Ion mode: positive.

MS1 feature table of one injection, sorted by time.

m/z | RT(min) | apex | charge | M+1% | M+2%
519.442 | 16.54 | 1.2e1 | - | - | -
273.157 | 16.55 | 3.3e1 | - | - | -
637.595 | 16.55 | 3.3e1 | - | - | -
569.551 | 16.55 | 2.9e1 | - | - | -
521.429 | 16.55 | 1.4e1 | - | - | -
393.289 | 16.55 | 1.4e1 | - | - | -
664.634 | 16.56 | 4.7e1 | - | - | -
705.620 | 16.56 | 1.8e1 | - | - | -
226.947 | 16.57 | 4.2e1 | - | - | -
614.514 | 16.57 | 4.0e1 | - | - | -
556.541 | 16.57 | 2.6e1 | - | - | -
547.457 | 16.57 | 2.5e1 | - | - | -
590.518 | 16.57 | 6.6e1 | - | - | -
576.515 | 16.57 | 6.2e1 | - | - | -
672.598 | 16.57 | 3.7e1 | - | - | -
679.644 | 16.57 | 2.0e1 | - | - | -
536.478 | 16.58 | 4.7e1 | - | - | -
577.513 | 16.58 | 3.8e1 | - | - | -
511.465 | 16.58 | 1.8e1 | - | - | -
655.647 | 16.58 | 1.1e1 | - | - | -
676.625 | 16.59 | 4.8e1 | - | - | -
529.372 | 16.59 | 4.1e1 | - | - | -
551.500 | 16.59 | 3.7e1 | - | - | -
617.546 | 16.59 | 3.1e1 | - | - | -
496.456 | 16.59 | 2.1e1 | - | - | -
537.483 | 16.60 | 3.5e1 | - | - | -
631.550 | 16.60 | 2.8e1 | - | - | -
686.592 | 16.60 | 2.7e1 | - | - | -
636.592 | 16.61 | 6.4e1 | - | - | -
524.478 | 16.61 | 4.4e1 | - | - | -
485.350 | 16.61 | 4.2e1 | - | - | -
652.626 | 16.61 | 3.7e1 | - | - | -
522.478 | 16.61 | 3.6e1 | - | - | -
129.988 | 16.61 | 3.0e1 | - | - | -
539.505 | 16.61 | 2.5e1 | - | - | -
587.485 | 16.61 | 2.4e1 | - | - | -
746.681 | 16.61 | 1.9e1 | - | - | -
443.308 | 16.61 | 1.6e1 | - | - | -
596.564 | 16.62 | 5.7e1 | - | - | -
582.560 | 16.62 | 5.7e1 | - | - | -
610.588 | 16.62 | 5.0e1 | - | - | -
656.573 | 16.62 | 3.2e1 | - | - | -
487.350 | 16.62 | 2.2e1 | - | - | -
693.646 | 16.62 | 2.2e1 | - | - | -
573.473 | 16.62 | 2.2e1 | - | - | -
689.626 | 16.62 | 2.1e1 | - | - | -
419.304 | 16.62 | 1.8e1 | - | - | -
646.581 | 16.62 | 5.7e1 | - | - | -
550.490 | 16.62 | 4.8e1 | - | - | -
605.543 | 16.62 | 3.9e1 | - | - | -
565.520 | 16.62 | 3.8e1 | - | - | -
383.256 | 16.62 | 1.5e1 | - | - | -
621.574 | 16.63 | 3.6e1 | - | - | -
480.417 | 16.63 | 1.7e1 | - | - | -
568.544 | 16.64 | 5.9e1 | - | - | -
526.499 | 16.64 | 4.2e1 | - | - | -
572.485 | 16.64 | 2.7e1 | - | - | -
654.573 | 16.64 | 2.7e1 | - | - | -
696.625 | 16.64 | 2.1e1 | - | - | -
570.551 | 16.64 | 2.1e1 | - | - | -
760.697 | 16.64 | 1.7e1 | - | - | -
144.986 | 16.65 | 5.4e1 | - | - | -
674.614 | 16.65 | 3.8e1 | - | - | -
215.124 | 16.65 | 2.9e1 | - | - | -
680.535 | 16.65 | 1.4e1 | - | - | -
197.970 | 16.65 | 1.2e1 | - | - | -
279.150 | 16.66 | 5.5e1 | - | - | -
564.506 | 16.66 | 5.3e1 | - | - | -
644.565 | 16.66 | 5.0e1 | - | - | -
167.035 | 16.66 | 4.4e1 | - | - | -
649.601 | 16.66 | 4.2e1 | - | - | -
609.563 | 16.66 | 3.2e1 | - | - | -
656.560 | 16.66 | 3.0e1 | - | - | -
527.494 | 16.66 | 1.5e1 | - | - | -
660.596 | 16.67 | 4.6e1 | - | - | -
549.484 | 16.67 | 3.3e1 | - | - | -
684.590 | 16.67 | 2.3e1 | - | - | -
732.669 | 16.67 | 1.9e1 | - | - | -
673.580 | 16.67 | 1.7e1 | - | - | -
517.419 | 16.67 | 1.4e1 | - | - | -
371.299 | 16.68 | 5.4e1 | - | - | -
674.608 | 16.68 | 4.2e1 | - | - | -
784.528 | 16.68 | 2.9e1 | - | - | -
338.327 | 16.68 | 2.2e1 | - | - | -
103.962 | 16.68 | 2.1e1 | - | - | -
542.530 | 16.68 | 2.1e1 | - | - | -
610.147 | 16.68 | 1.9e1 | - | - | -
102.096 | 16.68 | 1.9e1 | - | - | -
185.112 | 16.68 | 1.1e1 | - | - | -
441.286 | 16.69 | 3.8e1 | - | - | -
498.465 | 16.69 | 2.8e1 | - | - | -
643.543 | 16.69 | 2.6e1 | - | - | -
716.643 | 16.69 | 2.6e1 | - | - | -
556.539 | 16.69 | 2.0e1 | - | - | -
611.499 | 16.69 | 1.6e1 | - | - | -
401.916 | 16.69 | 1.0e1 | - | - | -
576.506 | 16.70 | 5.4e1 | - | - | -
646.581 | 16.70 | 5.2e1 | - | - | -
552.515 | 16.71 | 6.1e1 | - | - | -
602.526 | 16.71 | 4.4e1 | - | - | -
536.474 | 16.71 | 4.3e1 | - | - | -
619.545 | 16.71 | 4.2e1 | - | - | -
658.594 | 16.71 | 4.0e1 | - | - | -
732.653 | 16.71 | 2.3e1 | - | - | -
625.606 | 16.71 | 2.3e1 | - | - | -
547.458 | 16.71 | 2.2e1 | - | - | -
662.619 | 16.72 | 5.0e1 | - | - | -
635.586 | 16.72 | 3.4e1 | - | - | -
551.488 | 16.72 | 3.3e1 | - | - | -
617.525 | 16.72 | 3.3e1 | - | - | -
686.599 | 16.72 | 2.4e1 | - | - | -
545.441 | 16.72 | 2.0e1 | - | - | -
567.526 | 16.73 | 4.3e1 | - | - | -
560.486 | 16.73 | 3.7e1 | - | - | -
702.636 | 16.73 | 3.6e1 | - | - | -
182.185 | 16.73 | 2.2e1 | - | - | -
493.421 | 16.73 | 1.1e1 | - | - | -
326.858 | 16.73 | 1.1e1 | - | - | -
630.545 | 16.73 | 5.7e1 | - | - | -
603.514 | 16.73 | 4.8e1 | - | - | -
526.501 | 16.73 | 3.7e1 | - | - | -
229.138 | 16.73 | 3.5e1 | - | - | -
661.584 | 16.73 | 3.1e1 | - | - | -
677.615 | 16.73 | 2.9e1 | - | - | -
712.618 | 16.73 | 2.2e1 | - | - | -
605.530 | 16.74 | 4.5e1 | - | - | -
610.591 | 16.74 | 4.4e1 | - | - | -
129.992 | 16.74 | 3.7e1 | - | - | -
670.565 | 16.74 | 2.2e1 | - | - | -
443.307 | 16.74 | 2.2e1 | - | - | -
538.500 | 16.75 | 6.5e1 | - | - | -
273.160 | 16.75 | 5.5e1 | - | - | -
690.635 | 16.75 | 4.2e1 | - | - | -
331.200 | 16.75 | 1.2e1 | - | - | -
265.957 | 16.76 | 5.3e1 | - | - | -
588.506 | 16.76 | 4.8e1 | - | - | -
678.634 | 16.76 | 4.4e1 | - | - | -
577.506 | 16.76 | 3.5e1 | - | - | -
561.468 | 16.76 | 3.2e1 | - | - | -
304.970 | 16.76 | 3.0e1 | - | - | -
572.475 | 16.76 | 2.7e1 | - | - | -
555.538 | 16.76 | 2.1e1 | - | - | -
528.509 | 16.76 | 1.8e1 | - | - | -
582.143 | 16.76 | 1.2e1 | - | - | -
676.624 | 16.77 | 5.3e1 | - | - | -
672.584 | 16.77 | 3.8e1 | 1 | 65 | -
563.490 | 16.77 | 3.3e1 | - | - | -
542.425 | 16.77 | 2.6e1 | - | - | -
515.313 | 16.77 | 1.6e1 | - | - | -
279.151 | 16.77 | 1.1e1 | - | - | -
520.104 | 16.78 | 6.3e1 | - | - | -
568.545 | 16.78 | 6.1e1 | - | - | -
144.986 | 16.78 | 5.3e1 | - | - | -
609.568 | 16.78 | 4.5e1 | - | - | -
630.557 | 16.78 | 4.4e1 | - | - | -
580.153 | 16.78 | 3.7e1 | - | - | -
510.470 | 16.78 | 3.5e1 | - | - | -
642.549 | 16.78 | 3.4e1 | - | - | -
700.605 | 16.78 | 3.3e1 | - | - | -
569.538 | 16.78 | 2.7e1 | - | - | -
498.465 | 16.78 | 1.7e1 | - | - | -
540.513 | 16.79 | 5.2e1 | - | - | -
521.110 | 16.79 | 4.5e1 | - | - | -
665.613 | 16.79 | 3.0e1 | - | - | -
503.076 | 16.79 | 2.8e1 | - | - | -
518.431 | 16.79 | 1.8e1 | - | - | -
430.880 | 16.79 | 1.5e1 | - | - | -
819.570 | 16.79 | 1.0e1 | - | - | -
414.248 | 16.79 | 6.0e1 | - | - | -
558.062 | 16.79 | 4.9e1 | - | - | -
565.514 | 16.79 | 3.3e1 | - | - | -
522.466 | 16.79 | 3.1e1 | - | - | -
668.535 | 16.79 | 2.3e1 | - | - | -
527.506 | 16.79 | 1.9e1 | - | - | -
485.320 | 16.79 | 1.9e1 | - | - | -
584.457 | 16.79 | 1.7e1 | - | - | -
765.430 | 16.79 | 1.4e1 | - | - | -
362.916 | 16.79 | 1.2e1 | - | - | -
706.659 | 16.80 | 3.1e1 | - | - | -
685.567 | 16.80 | 1.8e1 | - | - | -
611.149 | 16.80 | 1.3e1 | - | - | -
538.495 | 16.81 | 6.2e1 | - | - | -
536.483 | 16.81 | 4.9e1 | - | - | -
587.490 | 16.81 | 2.5e1 | - | - | -
558.463 | 16.81 | 2.3e1 | - | - | -
217.102 | 16.81 | 1.7e1 | - | - | -
634.583 | 16.82 | 5.7e1 | - | - | -
524.481 | 16.82 | 5.1e1 | - | - | -
688.620 | 16.82 | 4.6e1 | - | - | -
595.559 | 16.82 | 4.2e1 | - | - | -
617.536 | 16.82 | 3.3e1 | - | - | -
546.469 | 16.82 | 3.1e1 | - | - | -
535.455 | 16.82 | 2.8e1 | - | - | -
338.332 | 16.82 | 2.2e1 | - | - | -
532.468 | 16.82 | 1.8e1 | - | - | -
589.500 | 16.83 | 2.5e1 | - | - | -
716.634 | 16.83 | 2.5e1 | - | - | -
383.268 | 16.83 | 1.3e1 | - | - | -
621.576 | 16.84 | 3.9e1 | - | - | -
700.619 | 16.84 | 3.4e1 | - | - | -
